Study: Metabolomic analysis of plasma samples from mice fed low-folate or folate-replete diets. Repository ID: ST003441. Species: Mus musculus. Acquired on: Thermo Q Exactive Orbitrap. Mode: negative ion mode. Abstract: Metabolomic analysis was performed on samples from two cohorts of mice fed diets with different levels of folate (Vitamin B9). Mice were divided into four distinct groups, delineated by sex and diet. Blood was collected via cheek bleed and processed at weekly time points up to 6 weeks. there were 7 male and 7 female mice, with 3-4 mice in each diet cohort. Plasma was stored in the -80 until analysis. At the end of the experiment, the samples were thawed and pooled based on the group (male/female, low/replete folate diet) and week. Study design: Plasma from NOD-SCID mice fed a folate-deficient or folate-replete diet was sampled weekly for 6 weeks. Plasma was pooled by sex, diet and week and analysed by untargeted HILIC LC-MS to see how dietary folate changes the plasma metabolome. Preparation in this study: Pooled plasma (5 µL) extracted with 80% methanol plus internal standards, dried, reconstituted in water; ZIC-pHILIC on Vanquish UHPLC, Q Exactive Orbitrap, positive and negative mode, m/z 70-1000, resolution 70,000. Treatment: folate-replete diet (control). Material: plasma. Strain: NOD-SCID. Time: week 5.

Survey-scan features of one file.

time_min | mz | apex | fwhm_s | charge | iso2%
7.73 | 238.987 | 2.5e4 | 8 | - | -
7.73 | 789.135 | 2.4e4 | 25 | - | -
7.73 | 228.050 | 2.3e4 | 12 | - | -
7.73 | 296.115 | 2.3e4 | 37 | - | -
7.75 | 286.971 | 1.2e5 | 12 | - | -
7.75 | 966.356 | 1.0e5 | 35 | - | -
7.75 | 360.124 | 7.7e4 | 32 | - | -
7.75 | 869.920 | 6.2e4 | 21 | - | -
7.75 | 252.069 | 6.1e4 | 15 | - | -
7.75 | 217.109 | 4.0e4 | 15 | - | -
7.75 | 348.006 | 3.4e4 | 18 | - | -
7.75 | 207.997 | 3.3e4 | 10 | - | -
7.75 | 363.057 | 2.5e4 | 13 | - | -
7.75 | 212.093 | 2.2e4 | 23 | - | -
7.75 | 145.124 | 2.2e4 | 9 | - | -
7.77 | 966.467 | 1.4e5 | 27 | - | -
7.77 | 869.719 | 6.6e4 | 19 | - | -
7.77 | 364.949 | 3.6e4 | 7 | - | -
7.77 | 318.041 | 2.8e4 | 18 | - | -
7.77 | 253.020 | 2.5e4 | 12 | - | -
7.77 | 414.877 | 2.3e4 | 33 | - | -
7.77 | 185.869 | 2.1e4 | 14 | - | -
7.79 | 212.024 | 1.9e5 | 12 | - | -
7.79 | 870.019 | 4.9e4 | 17 | - | -
7.79 | 342.136 | 3.7e4 | 80 | - | -
7.81 | 100.986 | 9.1e4 | 376 | - | -
7.81 | 289.105 | 5.5e4 | 25 | - | -
7.81 | 870.120 | 4.7e4 | 10 | - | -
7.81 | 272.019 | 2.9e4 | 43 | - | -
7.81 | 131.047 | 2.3e4 | 8 | - | -
7.83 | 869.820 | 8.2e4 | 26 | - | -
7.83 | 966.244 | 6.0e4 | 15 | - | -
7.85 | 219.052 | 2.2e5 | 12 | 1 | -
7.85 | 324.073 | 1.5e5 | 13 | - | -
7.85 | 966.132 | 4.1e4 | 12 | - | -
7.85 | 246.099 | 3.1e4 | 11 | - | -
7.85 | 968.357 | 3.1e4 | 11 | - | -
7.85 | 341.173 | 2.3e4 | 8 | - | -
7.87 | 243.088 | 5.2e4 | 143 | - | -
7.87 | 94.978 | 3.3e4 | 176 | - | -
